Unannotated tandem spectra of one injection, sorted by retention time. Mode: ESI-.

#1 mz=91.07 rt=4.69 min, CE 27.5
• 90.98 → 100
• 70.87 → 8
• 88.99 → 4
• 58.99 → 4

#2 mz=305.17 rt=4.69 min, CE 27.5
• 277.04 → 100
• 278.05 → 20
• 261.08 → 5
• 249.06 → 4
• 263.14 → 3
• 250.05 → 3
• 305.06 → 3
• 251.11 → 3

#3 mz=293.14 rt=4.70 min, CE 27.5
• 236.03 → 100
• 221.11 → 40
• 249.07 → 38
• 193.07 → 37

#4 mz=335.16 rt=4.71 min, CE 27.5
• 273.21 → 100
• 317.23 → 65
• 291.25 → 18
• 274.24 → 15
• 318.32 → 13
• 294.86 → 12
• 271.23 → 5
• 299.29 → 5
• 292.37 → 3

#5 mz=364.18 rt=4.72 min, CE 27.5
• 320.26 → 100
• 246.12 → 95
• 290.14 → 14
• 247.19 → 6
• 319.05 → 6
• 321.19 → 6
• 264.13 → 4

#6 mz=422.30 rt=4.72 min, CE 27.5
• 316.12 → 100
• 256.00 → 52
• 124.02 → 44
• 232.09 → 31
• 317.21 → 25
• 202.97 → 21
• 377.14 → 9
• 257.08 → 7
• 405.21 → 7
• 378.18 → 6
• 407.31 → 6
• 392.25 → 5
• 150.99 → 4
• 279.16 → 4

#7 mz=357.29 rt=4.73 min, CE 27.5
• 314.22 → 100
• 339.20 → 17
• 313.22 → 15
• 315.24 → 10
• 297.19 → 6
• 295.00 → 5
• 340.11 → 4
• 312.13 → 3

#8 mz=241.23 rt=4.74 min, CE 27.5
• 223.02 → 100
• 141.01 → 48
• 224.07 → 27
• 225.04 → 10
• 197.12 → 9
• 205.19 → 6
• 196.10 → 5
• 195.14 → 4
• 209.13 → 3
• 99.01 → 3

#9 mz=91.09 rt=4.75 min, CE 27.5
• 90.94 → 100
• 70.98 → 8
• 58.97 → 4
• 89.05 → 4

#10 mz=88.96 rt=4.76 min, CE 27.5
• 88.85 → 100
• 74.88 → 1

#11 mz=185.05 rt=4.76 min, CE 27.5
• 166.89 → 100
• 185.14 → 53
• 141.05 → 43
• 88.94 → 35
• 140.11 → 24
• 152.87 → 13
• 152.08 → 8
• 114.81 → 7
• 68.99 → 7
• 123.02 → 6
• 135.05 → 6
• 96.96 → 6
• 113.12 → 5
• 127.02 → 5

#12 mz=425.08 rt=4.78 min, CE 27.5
• 381.16 → 100
• 382.13 → 35
• 380.55 → 5

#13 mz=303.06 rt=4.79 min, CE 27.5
• 231.28 → 100
• 259.14 → 14

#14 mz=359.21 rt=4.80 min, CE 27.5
• 297.20 → 100
• 315.20 → 65
• 341.20 → 40
• 298.23 → 18
• 316.26 → 14
• 271.25 → 11
• 342.26 → 10
• 203.23 → 6
• 281.21 → 5
• 217.14 → 5

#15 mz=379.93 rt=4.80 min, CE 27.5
• 347.91 → 100

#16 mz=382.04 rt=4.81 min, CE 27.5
• 349.97 → 100
• 349.25 → 38
• 348.42 → 6

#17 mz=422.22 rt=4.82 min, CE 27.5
• 316.07 → 100
• 256.04 → 25
• 123.96 → 23
• 317.07 → 13
• 232.08 → 13
• 203.07 → 5
• 406.17 → 3

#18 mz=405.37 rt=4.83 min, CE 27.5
• 362.25 → 100
• 288.29 → 44
• 225.13 → 37
• 332.19 → 16
• 387.19 → 14
• 360.30 → 11
• 361.47 → 11
• 226.18 → 4
• 286.26 → 4
• 243.19 → 3
• 306.31 → 3

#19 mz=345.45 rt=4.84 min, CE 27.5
• 281.48 → 100
• 282.48 → 56
• 280.39 → 48
• 325.38 → 32
• 326.41 → 22
• 324.41 → 14
• 271.23 → 9
• 283.47 → 7
• 313.35 → 4

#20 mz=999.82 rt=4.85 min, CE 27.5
• 985.49 → 100
• 980.42 → 29
• 982.57 → 4

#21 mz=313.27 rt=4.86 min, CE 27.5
• 251.31 → 100
• 295.25 → 28
• 252.23 → 8
• 296.20 → 4

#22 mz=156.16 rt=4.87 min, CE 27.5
• 156.26 → 100
• 137.02 → 8
• 147.12 → 7
• 112.93 → 7
• 111.02 → 5
• 126.90 → 4
• 139.14 → 4
• 141.04 → 3
• 125.16 → 2
• 137.89 → 1
• 100.98 → 1
• 58.00 → 1
• 113.90 → 1
• 57.01 → 1

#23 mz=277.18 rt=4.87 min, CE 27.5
• 233.15 → 100
• 205.12 → 44
• 234.22 → 13
• 221.19 → 6
• 206.22 → 5

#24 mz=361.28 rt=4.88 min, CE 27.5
• 299.22 → 100
• 343.19 → 43
• 317.23 → 25
• 300.30 → 21
• 344.22 → 10
• 318.22 → 5
• 325.15 → 3

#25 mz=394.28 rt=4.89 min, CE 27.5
• 376.15 → 100
• 265.10 → 60
• 127.91 → 35
• 350.13 → 27
• 377.20 → 20
• 266.28 → 7
• 351.28 → 5
• 375.35 → 4

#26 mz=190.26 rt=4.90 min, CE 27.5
• 190.18 → 100
• 189.40 → 14

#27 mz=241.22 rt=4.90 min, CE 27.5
• 128.94 → 100
• 223.13 → 77
• 110.95 → 8
• 224.19 → 6
• 197.22 → 5
• 195.23 → 4
• 221.11 → 3
• 130.02 → 3
• 83.01 → 3

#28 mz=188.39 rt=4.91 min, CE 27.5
• 188.39 → 100
• 169.16 → 2
• 125.01 → 1
• 143.12 → 1
• 170.01 → 1
• 131.10 → 1
• 113.06 → 1
• 147.16 → 1

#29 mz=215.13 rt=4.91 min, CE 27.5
• 197.06 → 100
• 169.09 → 33
• 179.16 → 7
• 195.05 → 5
• 198.08 → 5

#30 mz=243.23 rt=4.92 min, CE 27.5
• 224.15 → 100
• 225.11 → 89
• 129.94 → 58
• 128.94 → 56
• 197.08 → 40
• 128.18 → 23
• 127.06 → 22
• 212.84 → 16
• 198.14 → 15
• 113.01 → 14
• 226.13 → 12
• 243.15 → 11
• 130.95 → 7
• 114.05 → 6

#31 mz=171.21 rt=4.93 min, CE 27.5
• 171.04 → 100
• 152.93 → 1

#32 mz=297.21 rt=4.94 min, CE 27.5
• 151.03 → 100
• 225.09 → 42
• 179.15 → 3
• 241.09 → 3

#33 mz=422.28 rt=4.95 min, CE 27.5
• 316.14 → 100
• 123.96 → 53
• 256.02 → 32
• 202.93 → 24
• 232.00 → 23
• 317.19 → 14
• 151.00 → 5
• 390.07 → 5
• 315.47 → 5
• 377.27 → 4
• 406.11 → 4
• 392.21 → 4
• 229.14 → 4
• 257.07 → 4

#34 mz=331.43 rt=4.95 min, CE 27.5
• 313.29 → 100
• 314.22 → 21
• 273.17 → 5
• 331.30 → 3
• 287.08 → 3

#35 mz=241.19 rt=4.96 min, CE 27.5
• 127.06 → 100
• 223.12 → 41
• 113.06 → 19
• 184.19 → 19
• 129.04 → 15
• 197.21 → 13
• 224.28 → 9
• 128.14 → 6
• 143.12 → 5
• 195.10 → 5
• 225.08 → 5
• 196.08 → 4
• 110.90 → 4
• 185.17 → 4

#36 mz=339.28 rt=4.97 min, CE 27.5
• 277.30 → 100
• 321.29 → 34
• 265.11 → 20
• 278.31 → 17
• 322.25 → 8
• 320.69 → 5
• 221.18 → 4
• 295.24 → 4

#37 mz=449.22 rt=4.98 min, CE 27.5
• 385.19 → 100
• 243.01 → 21
• 386.24 → 19
• 355.20 → 7
• 404.20 → 7
• 431.27 → 5
• 285.10 → 4

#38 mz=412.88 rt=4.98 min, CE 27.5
• 368.92 → 100

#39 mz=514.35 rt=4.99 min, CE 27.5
• 514.39 → 100
• 353.20 → 8
• 496.32 → 8
• 371.30 → 3
• 497.37 → 3
• 369.47 → 2
• 430.32 → 2
• 450.36 → 2
• 512.47 → 2
• 351.32 → 2
• 412.43 → 2
• 370.28 → 1
• 469.43 → 1
• 470.24 → 1

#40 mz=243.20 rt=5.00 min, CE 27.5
• 197.10 → 100
• 225.13 → 22
• 223.12 → 17
• 224.14 → 17
• 127.05 → 16
• 207.09 → 16
• 198.16 → 10
• 243.12 → 9
• 99.00 → 8
• 96.99 → 5

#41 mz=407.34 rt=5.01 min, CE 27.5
• 345.28 → 100
• 343.24 → 74
• 346.27 → 23
• 344.24 → 19
• 353.23 → 17
• 371.22 → 13
• 327.29 → 13
• 289.21 → 13
• 389.22 → 8
• 325.32 → 8
• 251.28 → 7
• 354.26 → 5
• 333.26 → 4
• 328.38 → 4

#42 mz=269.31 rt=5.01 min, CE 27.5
• 251.20 → 100
• 169.05 → 50
• 252.27 → 18
• 197.09 → 14
• 171.08 → 6
• 223.20 → 5
• 170.15 → 4

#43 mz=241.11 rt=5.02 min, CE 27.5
• 223.12 → 100
• 157.15 → 23
• 197.10 → 15
• 82.94 → 12
• 139.05 → 6
• 224.09 → 5
• 141.06 → 4

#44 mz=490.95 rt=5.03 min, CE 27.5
• 473.12 → 100
• 429.33 → 57
• 446.29 → 11
• 447.25 → 10
• 428.53 → 7
• 471.77 → 5
• 209.07 → 5
• 458.60 → 5
• 407.35 → 4
• 433.38 → 4
• 445.30 → 4
• 416.36 → 4
• 454.52 → 3

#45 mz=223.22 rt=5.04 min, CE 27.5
• 141.09 → 100
• 96.07 → 14
• 124.01 → 12
• 195.17 → 7
• 205.16 → 5

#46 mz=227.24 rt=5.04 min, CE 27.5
• 183.05 → 100
• 209.07 → 100
• 181.14 → 57
• 127.11 → 45
• 210.16 → 7
• 184.17 → 6
• 212.17 → 6
• 98.99 → 5

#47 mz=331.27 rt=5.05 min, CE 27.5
• 313.26 → 100
• 314.32 → 25
• 331.26 → 5

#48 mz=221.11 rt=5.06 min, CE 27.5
• 177.11 → 100
• 203.03 → 10
• 123.04 → 5

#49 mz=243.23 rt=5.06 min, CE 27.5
• 197.14 → 100
• 141.03 → 13
• 225.16 → 12
• 198.11 → 11
• 223.14 → 10
• 207.15 → 9
• 85.00 → 3

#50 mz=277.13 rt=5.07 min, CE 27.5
• 233.18 → 100
• 205.14 → 71

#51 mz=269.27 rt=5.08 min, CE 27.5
• 251.13 → 100
• 157.03 → 49
• 225.19 → 37
• 141.02 → 30
• 252.15 → 18
• 139.07 → 11
• 155.00 → 10
• 226.26 → 8
• 127.03 → 7
• 223.20 → 5
• 269.15 → 3

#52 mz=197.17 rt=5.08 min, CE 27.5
• 197.12 → 100
• 179.11 → 34
• 153.16 → 5
• 164.90 → 4
• 153.91 → 2
• 181.00 → 2
• 180.13 → 2
• 152.00 → 1

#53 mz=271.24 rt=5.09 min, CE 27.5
• 253.20 → 100
• 225.12 → 72
• 226.16 → 27
• 211.11 → 20
• 254.26 → 15
• 252.27 → 14
• 269.17 → 5
• 271.21 → 5
• 182.96 → 5
• 209.27 → 4
• 251.38 → 4

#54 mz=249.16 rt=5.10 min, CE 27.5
• 205.15 → 100
• 206.12 → 13

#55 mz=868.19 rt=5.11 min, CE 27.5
• 806.41 → 100
• 747.57 → 29
• 721.50 → 22
• 791.41 → 7
• 748.43 → 6

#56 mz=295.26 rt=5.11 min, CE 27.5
• 277.25 → 100
• 185.04 → 69
• 278.23 → 11
• 251.32 → 11
• 183.07 → 11
• 235.20 → 10
• 207.14 → 10
• 292.19 → 8
• 186.19 → 6
• 209.07 → 4
• 250.19 → 3

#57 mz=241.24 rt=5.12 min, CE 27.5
• 141.06 → 100

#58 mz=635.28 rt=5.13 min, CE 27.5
• 407.22 → 100
• 481.23 → 26
• 408.34 → 13
• 543.13 → 11
• 463.18 → 9
• 244.97 → 8
• 307.01 → 7
• 482.38 → 3

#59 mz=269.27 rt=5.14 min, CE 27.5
• 225.15 → 100
• 251.04 → 39
• 226.18 → 14
• 110.98 → 12
• 127.10 → 12
• 155.10 → 8
• 252.26 → 5
• 157.17 → 4
• 269.19 → 3
• 223.09 → 3

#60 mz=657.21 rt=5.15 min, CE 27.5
• 481.25 → 100
• 565.23 → 49
• 328.94 → 47
• 245.01 → 31
• 482.38 → 22
• 253.24 → 12
• 566.25 → 9
• 403.16 → 7
• 381.03 → 4

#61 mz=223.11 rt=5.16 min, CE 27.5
• 205.09 → 100
• 223.12 → 25
• 179.10 → 4

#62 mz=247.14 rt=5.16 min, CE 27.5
• 203.13 → 100
• 149.05 → 11
• 229.07 → 4

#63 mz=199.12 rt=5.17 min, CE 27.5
• 199.07 → 100
• 181.19 → 1

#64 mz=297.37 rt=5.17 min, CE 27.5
• 185.02 → 100
• 279.14 → 57
• 280.21 → 11
• 169.15 → 9
• 186.03 → 8
• 196.99 → 4

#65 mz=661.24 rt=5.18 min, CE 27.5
• 433.24 → 100
• 507.28 → 18
• 434.22 → 14
• 569.26 → 10
• 489.26 → 9
• 307.11 → 7
• 244.95 → 4
• 508.34 → 4
• 279.28 → 3

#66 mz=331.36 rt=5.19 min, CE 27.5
• 313.29 → 100
• 314.33 → 23
• 331.26 → 4

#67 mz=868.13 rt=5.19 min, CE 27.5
• 806.44 → 100
• 747.48 → 35
• 721.62 → 19
• 748.38 → 8
• 791.40 → 6
• 721.00 → 4

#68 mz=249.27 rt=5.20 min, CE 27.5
• 205.07 → 100
• 231.15 → 17
• 151.15 → 5

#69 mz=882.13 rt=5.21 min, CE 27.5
• 806.47 → 100
• 818.49 → 73
• 819.42 → 45
• 554.31 → 41
• 721.36 → 29
• 759.47 → 29
• 602.34 → 27
• 553.35 → 24
• 754.40 → 23
• 747.63 → 21
• 753.58 → 18
• 863.62 → 15
• 732.68 → 14
• 733.51 → 13

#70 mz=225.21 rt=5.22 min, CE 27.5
• 225.12 → 100
• 207.17 → 7
• 83.02 → 1

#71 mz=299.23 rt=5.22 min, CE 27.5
• 281.23 → 100
• 253.17 → 54
• 184.01 → 36
• 254.23 → 33
• 182.98 → 25
• 185.02 → 24
• 282.24 → 17
• 169.11 → 8
• 280.27 → 7
• 299.22 → 6
• 297.18 → 6
• 255.23 → 5
• 239.23 → 5
• 156.11 → 4

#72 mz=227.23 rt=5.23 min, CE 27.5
• 208.10 → 100
• 227.18 → 95
• 209.21 → 15
• 83.05 → 5

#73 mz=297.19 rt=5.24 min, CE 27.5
• 253.27 → 100
• 182.94 → 67
• 183.94 → 47
• 139.04 → 27
• 297.16 → 21
• 155.05 → 20
• 254.35 → 17
• 233.23 → 7
• 197.93 → 5
• 225.16 → 4
• 279.22 → 4
• 167.15 → 4
• 184.95 → 3
• 251.26 → 3

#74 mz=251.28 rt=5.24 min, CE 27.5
• 206.16 → 100
• 205.34 → 13
• 232.15 → 11
• 207.23 → 6
• 248.19 → 6
• 152.09 → 5

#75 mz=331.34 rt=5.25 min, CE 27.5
• 313.33 → 100
• 314.29 → 16

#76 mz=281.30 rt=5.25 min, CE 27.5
• 281.25 → 100
• 263.27 → 66
• 264.26 → 22
• 262.55 → 17
• 237.22 → 7
• 221.28 → 6
• 251.59 → 4
• 97.03 → 4
• 206.80 → 4
• 139.07 → 4
• 206.03 → 3
• 213.07 → 3
• 154.21 → 2
• 170.16 → 2

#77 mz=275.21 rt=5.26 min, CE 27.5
• 231.15 → 100
• 177.10 → 11
• 257.21 → 6

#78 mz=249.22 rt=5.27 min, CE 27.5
• 205.15 → 100
• 231.14 → 7
• 151.11 → 5

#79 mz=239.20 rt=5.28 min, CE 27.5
• 239.19 → 100
• 221.26 → 9
• 222.19 → 1
• 194.67 → 1
• 223.10 → 1

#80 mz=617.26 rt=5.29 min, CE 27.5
• 437.24 → 100
• 301.21 → 93
• 315.03 → 72
• 240.89 → 44
• 257.24 → 29
• 438.23 → 19
• 302.27 → 16
• 222.93 → 7
• 316.08 → 7
• 333.09 → 5
• 203.24 → 3
• 455.21 → 3

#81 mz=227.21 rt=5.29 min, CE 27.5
• 227.14 → 100
• 209.20 → 3
• 153.12 → 1

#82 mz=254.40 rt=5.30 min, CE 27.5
• 254.33 → 100
• 234.34 → 22
• 197.14 → 10
• 233.32 → 9
• 235.27 → 9
• 238.10 → 6
• 239.18 → 4
• 211.33 → 4
• 237.26 → 3
• 183.18 → 3
• 180.93 → 1
• 222.12 → 1

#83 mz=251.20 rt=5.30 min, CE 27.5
• 233.11 → 100
• 234.22 → 6
• 251.33 → 6
• 231.26 → 3

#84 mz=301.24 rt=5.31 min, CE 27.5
• 257.20 → 100
• 203.25 → 5
• 283.19 → 3

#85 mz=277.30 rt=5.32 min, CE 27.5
• 233.21 → 100
• 259.31 → 24
• 234.29 → 9
• 260.31 → 5
• 257.19 → 4
• 179.17 → 4
• 275.23 → 3

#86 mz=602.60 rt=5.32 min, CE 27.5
• 301.21 → 100
• 277.24 → 99
• 257.23 → 31
• 302.25 → 22
• 278.28 → 15
• 433.46 → 5
• 283.15 → 5
• 415.39 → 4
• 583.73 → 3
• 584.48 → 3

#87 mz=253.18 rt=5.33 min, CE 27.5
• 253.20 → 100
• 235.24 → 11
• 236.34 → 2

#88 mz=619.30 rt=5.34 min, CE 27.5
• 303.25 → 100
• 439.20 → 67
• 315.00 → 49
• 240.93 → 35
• 304.26 → 20
• 440.27 → 13
• 259.22 → 10
• 222.97 → 4
• 457.19 → 4
• 316.09 → 3

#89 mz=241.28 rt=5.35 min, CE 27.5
• 241.22 → 100
• 223.20 → 6
• 224.17 → 2
• 222.19 → 1

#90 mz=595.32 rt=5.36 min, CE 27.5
• 279.24 → 100
• 415.29 → 68
• 240.97 → 43
• 315.00 → 42
• 280.22 → 20
• 416.35 → 13
• 222.98 → 3

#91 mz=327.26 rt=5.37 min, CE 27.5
• 283.21 → 100
• 191.10 → 8

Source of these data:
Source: Rattus norvegicus
MS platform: Thermo Q Exactive Orbitrap
Method: negative mode, reversed phase C18-PFP
Material: brain tissue
Sample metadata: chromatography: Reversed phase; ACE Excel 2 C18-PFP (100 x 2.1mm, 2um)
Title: Cocaine administration and withdrawal
Accession: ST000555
